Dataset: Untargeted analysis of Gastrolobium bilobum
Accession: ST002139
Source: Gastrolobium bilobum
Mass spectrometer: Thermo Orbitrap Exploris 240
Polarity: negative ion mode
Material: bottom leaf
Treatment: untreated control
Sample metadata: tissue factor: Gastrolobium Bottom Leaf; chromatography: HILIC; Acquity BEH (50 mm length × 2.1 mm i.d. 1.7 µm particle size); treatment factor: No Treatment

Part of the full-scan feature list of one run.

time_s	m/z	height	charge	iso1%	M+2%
121	353.0702	5.5e5	1	13	-
121	302.0729	4.9e5	1	10	-
121	275.0540	4.1e5	1	10	36
121	345.1040	3.1e5	-	-	-
121	319.0802	3.0e5	-	-	-
121	389.1303	2.9e5	-	-	-
121	285.0828	2.2e5	-	-	-
121	403.0670	1.1e5	-	-	-
121	221.0665	5.6e4	-	-	-
121	131.0350	5.1e4	-	-	-
121	240.0806	1.5e5	1	17	-
121	101.0244	8.4e4	-	-	-
122	358.1354	9.3e4	-	-	-
122	435.8940	8.0e4	-	-	-
122	184.9929	6.8e4	-	-	-
122	201.0017	5.6e4	-	-	-
122	142.9817	5.0e4	-	-	-
122	373.1352	3.0e5	1	16	-
122	118.0510	2.0e5	-	-	-
122	327.1298	1.5e5	-	-	-
122	203.0286	1.4e5	-	-	-
122	441.1226	1.1e5	-	-	-
122	431.1405	5.4e4	-	-	-
122	174.0020	5.1e4	-	-	-
122	186.0383	2.3e5	-	-	-
122	304.0341	1.7e5	-	-	-
122	135.0299	1.6e5	-	-	-
122	363.1064	1.0e5	-	-	-
122	390.1249	9.8e4	-	-	-
122	254.0256	8.9e4	-	-	-
122	433.1560	8.0e4	-	-	-
122	322.0134	6.0e4	-	-	-
122	220.0074	4.9e4	-	-	-
122	372.0216	6.2e4	-	-	-
122	371.1195	1.4e5	-	-	-
122	210.9835	8.3e4	-	-	-
122	218.9643	6.0e4	-	-	-
122	80.0016	4.8e4	-	-	-
122	269.0879	1.3e5	-	-	-
122	319.0649	7.1e4	-	-	-
122	388.1098	4.7e4	-	-	-
122	146.9660	2.8e5	-	-	-
122	197.9632	1.8e5	-	-	-
122	290.9712	7.4e4	-	-	-
122	368.9090	5.7e4	-	-	-
122	100.9051	4.7e4	-	-	-
123	374.0942	5.6e4	-	-	-
123	271.0685	1.5e5	-	-	-
123	193.0603	7.1e4	-	-	-
123	344.0402	3.7e5	1	21	-
123	367.9065	2.1e5	-	-	-
123	217.0829	1.2e5	-	-	-
123	234.0231	6.1e4	-	-	-
123	276.0337	4.3e5	-	-	-
123	259.0435	4.0e5	1	14	-
123	245.9842	1.2e5	-	-	-
123	327.0311	1.1e5	-	-	-
123	222.9837	9.3e4	-	-	-
123	366.0222	5.5e4	-	-	-
123	346.9783	6.6e4	-	-	-
123	295.1033	4.9e4	-	-	-
123	226.9964	8.6e4	-	-	-
123	57.9757	5.6e4	-	-	-
124	68.9959	1.6e5	-	-	-
124	99.0088	7.8e4	-	-	-
124	209.0667	5.7e5	-	-	-
124	182.9992	8.6e4	-	-	-
124	359.1191	8.4e4	-	-	-
124	523.0893	2.2e5	1	25	-
124	421.1289	1.5e5	-	-	-
124	383.0835	6.4e4	-	-	-
124	509.0209	6.1e4	-	-	-
124	591.0770	5.5e4	-	-	-
124	400.0918	2.3e5	-	-	-
124	471.0760	6.8e4	-	-	-
124	409.0966	6.8e4	-	-	-
124	320.0923	4.3e5	1	12	-
124	550.0245	2.0e5	1	32	-
124	535.1778	1.5e5	-	-	-
124	267.9528	9.8e4	-	-	-
124	429.1247	7.0e4	-	-	-
125	120.0316	1.9e5	-	-	-
125	173.9262	1.8e5	-	-	-
125	144.9235	9.9e4	-	-	-
125	299.9191	4.7e5	1	18	-
125	521.1725	3.3e5	-	-	-
125	185.9473	1.4e5	-	-	-
125	506.1021	1.3e5	-	-	-
125	249.9423	1.2e5	-	-	-
125	227.0597	1.2e5	-	-	-
125	436.0312	1.1e5	-	-	-
125	506.1804	1.1e5	-	-	-
125	143.9521	9.9e4	-	-	-
125	157.9315	8.9e4	-	-	-
125	189.9403	7.3e4	-	-	-
125	175.9418	6.8e4	-	-	-
125	96.7783	6.6e4	-	-	-
125	555.0955	6.3e4	-	-	-
125	415.1091	5.6e4	-	-	-
125	233.9297	5.3e5	-	-	-
125	482.0370	2.7e5	1	23	-
125	349.8672	2.6e5	-	-	-
125	188.9417	2.6e5	-	-	-
125	147.0299	1.7e5	-	-	-
125	642.0352	1.6e5	-	-	-
125	129.9364	1.4e5	-	-	-
125	175.0611	1.3e5	-	-	-
125	96.7797	1.3e5	-	-	-
125	203.9367	9.3e4	-	-	-
125	52.7926	8.2e4	-	-	-
125	210.0700	7.7e4	-	-	-
125	237.0252	7.3e4	-	-	-
125	487.1084	7.1e4	-	-	-
125	551.1830	4.5e5	1	24	-
125	441.0336	2.1e5	-	-	-
125	227.0555	1.3e5	-	-	-
125	439.0074	7.1e4	-	-	-
125	357.8610	6.4e4	-	-	-
125	57.9833	5.4e4	-	-	-
125	50.5672	2.9e5	-	-	-
125	431.1404	2.5e5	1	22	-
125	173.0091	1.4e5	-	-	-
125	59.2418	1.1e5	-	-	-
125	417.1254	9.8e4	-	-	-
125	204.0855	9.5e4	-	-	-
125	441.0050	8.1e4	-	-	-
125	401.1303	3.4e5	-	-	-
125	93.0206	1.9e5	-	-	-
125	355.1247	6.4e4	-	-	-
125	98.9068	1.4e5	-	-	-
125	66.0098	1.1e5	-	-	-
126	523.0894	2.6e5	-	-	-
126	305.0127	1.7e5	-	-	-
126	418.1205	1.3e5	-	-	-
126	469.1174	1.1e5	-	-	-
126	321.0824	4.8e4	-	-	-
126	207.0510	1.2e5	-	-	-
126	509.0212	7.7e4	-	-	-
126	300.9204	6.4e4	-	-	-
126	212.8816	4.8e4	-	-	-
126	376.1097	5.4e5	1	15	-
126	505.1775	4.1e5	-	-	-
126	313.1141	3.6e5	1	15	-
126	258.9158	1.4e5	-	-	-
126	68.9958	1.3e5	-	-	-
126	316.9479	1.2e5	-	-	-
126	419.1406	9.5e4	-	-	-
126	384.9353	6.8e4	-	-	-
126	435.8943	5.5e4	-	-	-
126	427.1069	4.9e5	1	17	-
126	281.0879	3.1e5	-	-	-
126	349.0906	2.4e5	-	-	-
126	189.9970	1.1e5	-	-	-
126	182.9774	9.3e4	-	-	-
126	349.0760	8.1e4	-	-	-
126	351.0878	8.1e4	-	-	-
126	146.0347	5.9e4	-	-	-
126	259.0435	4.8e5	1	11	-
126	394.8908	1.1e5	-	-	-
126	129.9758	9.3e4	-	-	-
126	344.9790	8.3e4	-	-	-
126	225.0616	3.2e5	-	-	-
126	371.1193	9.7e4	-	-	-
126	215.0329	8.3e4	-	-	-
126	293.0490	5.8e4	-	-	-
126	242.0518	5.1e4	-	-	-
126	247.9600	4.7e4	-	-	-
127	367.9066	1.3e5	-	-	-
127	145.0619	1.3e5	-	-	-
127	213.0493	1.2e5	-	-	-
127	326.9032	1.1e5	-	-	-
127	319.0648	8.5e4	-	-	-
127	357.1042	5.3e4	-	-	-
127	226.8013	5.0e4	-	-	-
127	405.1012	1.7e5	-	-	-
127	157.8718	6.0e4	-	-	-
127	297.9245	4.8e4	-	-	-
127	68.9958	1.1e5	-	-	-
127	313.0308	1.0e5	-	-	-
127	446.1517	2.4e5	-	-	-
127	182.9993	1.0e5	-	-	-
127	237.0616	7.5e4	-	-	-
127	296.0622	5.5e4	-	-	-
127	172.0227	4.4e5	-	-	-
127	244.9633	4.0e5	-	-	-
127	189.0129	3.4e5	-	-	-
127	318.0807	2.8e5	-	-	-
127	231.0598	2.7e5	-	-	-
127	240.0101	1.8e5	-	-	-
127	305.0491	1.5e5	-	-	-
127	307.9976	1.3e5	-	-	-
127	68.9959	1.1e5	-	-	-
127	418.1567	1.0e5	-	-	-
127	290.9694	9.9e4	-	-	-
127	203.9600	9.3e4	-	-	-
127	191.0676	8.0e4	-	-	-
127	260.0387	6.1e4	-	-	-
127	299.0473	6.1e4	-	-	-
127	232.0437	5.8e4	-	-	-
127	236.0776	5.3e4	-	-	-
128	233.9363	2.1e5	-	-	-
128	383.0833	1.8e5	1	24	-
128	135.0299	1.7e5	-	-	-
128	289.0162	8.4e4	-	-	-
128	231.9469	7.7e4	-	-	-
128	309.0026	7.5e4	-	-	-
128	231.9165	6.8e4	-	-	-
128	288.0312	6.4e4	-	-	-
128	175.0612	6.4e4	-	-	-
128	248.9217	6.2e4	-	-	-
128	135.0185	5.0e4	-	-	-
128	186.9342	5.0e4	-	-	-
128	249.9655	4.8e4	-	-	-
128	405.0654	1.9e5	-	-	-
128	311.0222	1.1e5	-	-	-
128	163.0248	8.6e4	-	-	-
128	175.0473	3.4e5	-	-	-
128	243.0346	1.7e5	-	-	-
128	132.0414	1.5e5	-	-	-
128	258.0706	7.6e4	-	-	-
128	391.8712	5.7e4	-	-	-
128	209.0303	5.3e4	-	-	-
128	128.9596	7.1e4	-	-	-
128	188.9417	1.3e5	-	-	-
128	329.0826	7.0e4	-	-	-
128	157.9313	6.4e4	-	-	-
129	79.0176	7.1e4	-	-	-
129	421.0565	6.4e4	-	-	-
129	473.1627	5.2e4	-	-	-
129	309.0318	4.8e4	-	-	-
129	273.0204	4.8e4	-	-	-
129	285.0816	3.3e5	-	-	-
129	271.9742	3.3e5	-	-	-
129	345.0917	1.6e5	-	-	-
129	353.0693	1.3e5	-	-	-
129	335.0083	8.8e4	-	-	-
129	363.0244	8.4e4	-	-	-
129	287.0496	7.8e4	-	-	-
129	323.1098	6.9e4	-	-	-
129	276.9764	6.1e4	-	-	-
129	402.9958	4.8e4	-	-	-
129	216.0238	2.5e5	-	-	-
129	267.0211	2.3e5	-	-	-
129	230.9708	1.1e5	-	-	-
129	273.9787	9.9e4	-	-	-
129	461.1507	5.1e4	-	-	-
129	344.9643	5.0e4	-	-	-
129	298.9582	5.3e4	-	-	-
129	327.0310	1.3e5	-	-	-
129	197.9632	1.7e5	-	-	-
129	182.9766	9.0e4	-	-	-
129	193.0354	5.1e4	-	-	-
129	146.9659	2.6e5	-	-	-
129	316.9479	9.5e4	-	-	-
130	68.9958	1.2e5	-	-	-
130	182.9776	1.0e5	-	-	-
130	228.9793	5.8e4	-	-	-
130	163.9857	5.4e4	-	-	-
130	305.0491	2.4e5	-	-	-
130	254.0518	1.8e5	-	-	-
130	381.9457	8.6e4	-	-	-
130	227.0534	6.8e4	-	-	-
130	230.9126	5.5e4	-	-	-
130	175.9419	5.0e4	-	-	-
130	375.0521	5.0e5	-	-	-
130	383.1196	4.3e5	1	18	-
130	315.0812	4.1e5	-	-	-
130	233.9296	3.8e5	-	-	-
130	331.9843	1.8e5	-	-	-
130	245.9710	1.8e5	-	-	-
130	359.0449	1.7e5	-	-	-
130	286.9739	1.5e5	-	-	-
130	188.9416	1.4e5	-	-	-
130	325.0776	1.2e5	-	-	-
130	338.1093	1.2e5	-	-	-
130	317.0102	1.2e5	-	-	-
130	302.0493	1.1e5	-	-	-
130	313.9583	1.1e5	-	-	-
130	248.9218	1.0e5	-	-	-
130	185.9473	9.4e4	-	-	-
130	347.0594	8.9e4	-	-	-
130	186.9342	8.0e4	-	-	-
130	267.9529	7.9e4	-	-	-
130	80.0016	7.4e4	-	-	-
130	371.9900	7.0e4	-	-	-
130	362.8757	7.0e4	-	-	-
130	354.9615	6.9e4	-	-	-
130	180.9813	6.6e4	-	-	-
130	355.0459	6.4e4	-	-	-
130	173.0092	5.9e4	-	-	-
130	273.9422	5.3e4	-	-	-
130	236.8305	5.1e4	-	-	-
130	251.9889	5.1e4	-	-	-
130	324.0313	4.9e4	-	-	-
130	236.0152	4.2e5	-	-	-
130	214.0333	3.9e5	-	-	-
130	147.0299	3.1e5	-	-	-
130	337.0632	2.6e5	-	-	-
130	390.8704	2.5e5	1	33	-
130	128.0353	2.0e5	-	-	-
130	115.0037	1.7e5	-	-	-
130	217.9919	1.5e5	-	-	-
130	102.0561	1.2e5	-	-	-
130	231.0234	9.6e4	-	-	-
130	175.0612	9.2e4	-	-	-
130	347.0182	8.5e4	-	-	-
130	203.9368	7.9e4	-	-	-
130	369.0006	7.7e4	-	-	-
130	143.9520	5.9e4	-	-	-
130	427.0323	5.5e4	-	-	-
130	194.9886	5.2e4	-	-	-
130	299.9191	5.8e5	1	13	-
130	304.0028	1.6e5	-	-	-
130	249.9422	9.8e4	-	-	-
130	116.9285	9.0e4	-	-	-
130	168.0279	7.6e4	-	-	-
130	297.9851	6.2e4	-	-	-
130	311.1098	6.1e4	-	-	-
130	210.0702	4.7e4	-	-	-
131	343.0457	1.9e5	-	-	-
131	285.0827	1.7e5	-	-	-
131	237.0616	8.2e4	-	-	-
131	242.9434	4.9e4	-	-	-
131	105.0193	3.4e5	-	-	-
131	248.9605	2.3e5	-	-	-
131	316.9480	1.4e5	-	-	-
131	182.9988	1.1e5	-	-	-
131	290.9524	6.7e4	-	-	-
131	93.0079	4.9e5	-	-	-
131	290.9711	5.6e4	-	-	-
131	188.9332	5.0e4	-	-	-
131	68.9958	1.6e5	-	-	-
131	462.8782	5.5e4	-	-	-
131	288.9547	8.6e4	-	-	-
132	269.0878	1.1e5	-	-	-
132	201.0017	7.4e4	-	-	-
132	461.1514	7.1e4	-	-	-
132	388.1178	4.8e4	-	-	-
132	197.9632	2.6e5	-	-	-
132	327.0309	1.5e5	-	-	-
132	394.8909	1.3e5	-	-	-
132	377.0856	1.3e5	-	-	-
132	332.0835	1.2e5	-	-	-
132	305.0647	8.1e4	-	-	-
132	100.9050	5.1e4	-	-	-
132	222.9837	1.2e5	-	-	-
132	171.0064	1.2e5	-	-	-
132	182.9775	1.0e5	-	-	-
132	455.1020	1.0e5	-	-	-
132	277.0371	8.4e4	-	-	-
132	384.9356	5.5e4	-	-	-
132	259.0435	4.3e5	-	-	-
132	258.9158	1.8e5	-	-	-
132	98.9068	1.0e5	-	-	-
132	189.9970	6.5e4	-	-	-
132	547.1878	4.8e4	-	-	-
132	146.9660	5.2e5	-	-	-
132	326.9034	1.7e5	-	-	-
132	401.1299	1.6e5	-	-	-
132	418.1203	8.2e4	-	-	-
132	469.1177	7.5e4	-	-	-
132	80.0016	6.4e4	-	-	-
132	391.1013	4.7e4	-	-	-
133	129.9758	1.2e5	-	-	-
133	210.8841	5.2e4	-	-	-
133	227.0539	6.3e4	-	-	-
133	68.9958	1.4e5	-	-	-
133	142.8967	6.6e4	-	-	-
133	262.0569	5.2e5	1	11	-
133	330.0444	1.2e5	-	-	-
134	229.0089	6.2e4	-	-	-
134	317.0549	3.3e5	1	11	-
134	182.9778	1.1e5	-	-	-
134	243.0181	1.0e5	-	-	-
134	379.1017	9.8e4	-	-	-
134	457.1178	9.1e4	-	-	-
134	389.1302	1.8e5	1	17	-
134	406.1204	1.3e5	-	-	-
134	343.1247	1.1e5	-	-	-
134	247.9600	7.7e4	-	-	-
134	240.8709	5.3e4	-	-	-
134	180.9730	1.2e5	-	-	-
134	180.8997	7.7e4	-	-	-
134	328.9039	6.1e4	-	-	-
134	260.9161	6.5e4	-	-	-
134	228.9792	6.1e4	-	-	-
134	160.8421	5.1e4	-	-	-
134	132.9918	5.4e5	-	-	-
135	68.9960	1.4e5	-	-	-
135	226.9964	1.2e5	-	-	-
135	403.0471	9.7e4	-	-	-
135	352.0498	5.4e4	-	-	-
135	335.0598	3.1e5	-	-	-
135	383.1197	1.9e5	-	-	-
135	355.0458	9.6e4	-	-	-
135	366.9971	7.3e4	-	-	-
135	203.9367	6.7e4	-	-	-
135	254.0518	3.9e5	1	14	-
135	195.0510	3.8e5	-	-	-
135	233.9361	3.1e5	-	-	-
